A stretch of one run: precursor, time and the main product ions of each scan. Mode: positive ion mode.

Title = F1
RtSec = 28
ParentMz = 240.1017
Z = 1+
[57.034, 21] [74.024, 62] [75.919, 21] [80.948, 24] [92.967, 21] [110.035, 54] [120.012, 105] [122.027, 77]
[127.062, 89] [128.046, 179] [128.848, 25] [132.851, 26] [151.983, 159] [178.172, 23] [240.102, 999]

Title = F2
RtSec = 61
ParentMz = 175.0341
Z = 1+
[55.935, 226] [88.969, 182] [89.940, 71] [90.948, 98] [92.901, 134] [97.008, 209] [106.992, 744] [107.951, 223]
[125.003, 953] [125.961, 77] [128.951, 999] [129.097, 74] [130.065, 82] [133.927, 146] [135.945, 324] [146.961, 362]
[148.018, 80] [151.937, 283] [153.956, 218] [158.003, 460] [158.961, 158] [175.034, 532]

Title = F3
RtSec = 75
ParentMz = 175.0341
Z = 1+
[55.935, 198] [72.081, 111] [88.969, 234] [90.948, 122] [97.008, 213] [106.992, 711] [107.951, 94] [114.972, 105]
[125.003, 999] [125.961, 115] [128.951, 862] [129.091, 238] [133.927, 138] [135.945, 355] [144.966, 92] [146.961, 478]
[151.937, 240] [153.956, 154] [158.003, 468] [158.961, 151] [166.029, 105] [175.034, 392]

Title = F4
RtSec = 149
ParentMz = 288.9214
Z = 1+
[51.052, 33] [52.952, 45] [67.925, 42] [84.906, 50] [90.977, 999] [94.950, 41] [101.989, 46] [154.123, 48]
[161.064, 47] [164.921, 108] [169.086, 53] [220.935, 330] [243.725, 46]

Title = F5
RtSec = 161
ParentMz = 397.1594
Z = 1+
[66.030, 52] [80.948, 144] [90.977, 125] [123.849, 55] [149.997, 56] [193.864, 78] [309.195, 103] [338.230, 65]
[366.935, 80] [397.160, 999]

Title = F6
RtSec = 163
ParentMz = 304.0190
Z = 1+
[64.905, 27] [80.948, 32] [90.977, 999] [136.021, 430] [137.025, 66] [141.010, 89] [169.005, 130] [171.002, 63]
[181.023, 31] [189.131, 36] [246.944, 35] [304.018, 270]

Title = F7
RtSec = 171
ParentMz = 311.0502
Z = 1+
[55.048, 52] [59.050, 169] [80.948, 64] [82.006, 49] [85.036, 49] [87.070, 47] [90.977, 157] [94.878, 57]
[103.076, 104] [154.023, 390] [164.920, 91] [171.002, 130] [172.033, 135] [198.032, 133] [200.028, 999] [201.032, 137]
[268.082, 58] [311.051, 130]

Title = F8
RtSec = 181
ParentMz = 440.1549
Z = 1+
[80.948, 82] [81.054, 62] [90.977, 528] [131.067, 55] [141.018, 155] [149.911, 63] [158.964, 167] [196.912, 72]
[198.785, 67] [201.091, 858] [202.094, 124] [215.070, 977] [216.073, 124] [233.826, 70] [237.896, 63] [247.096, 999]
[248.100, 172] [298.803, 64] [308.272, 66] [361.337, 70] [404.284, 70]

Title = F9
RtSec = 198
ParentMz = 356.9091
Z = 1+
[53.962, 48] [56.060, 47] [70.103, 46] [71.063, 46] [80.948, 89] [89.002, 70] [90.977, 999] [102.092, 63]
[103.078, 57] [126.900, 57] [164.921, 81] [215.977, 66] [220.934, 571] [276.159, 78] [288.922, 297]

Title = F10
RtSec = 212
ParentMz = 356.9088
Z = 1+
[58.036, 47] [64.978, 48] [80.020, 54] [80.948, 119] [90.977, 999] [96.922, 59] [220.934, 672] [288.922, 291]

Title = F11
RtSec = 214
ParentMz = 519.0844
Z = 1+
[62.982, 312] [80.949, 73] [104.993, 441] [118.972, 999] [128.997, 73] [131.979, 255] [134.919, 70] [148.982, 90]
[150.808, 75] [156.985, 80] [159.003, 104] [178.992, 309] [185.096, 113] [221.004, 81] [275.065, 637] [276.068, 134]
[289.081, 101] [317.076, 158] [341.711, 74] [375.873, 71] [451.098, 173] [503.521, 72]

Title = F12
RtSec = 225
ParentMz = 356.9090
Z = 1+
[80.948, 81] [82.945, 98] [90.977, 999] [96.922, 65] [119.160, 46] [156.810, 51] [164.920, 69] [220.934, 596]
[288.921, 301] [312.950, 56]

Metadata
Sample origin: Homo sapiens
Mass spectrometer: Q Exactive
This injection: material: blood plasma
Data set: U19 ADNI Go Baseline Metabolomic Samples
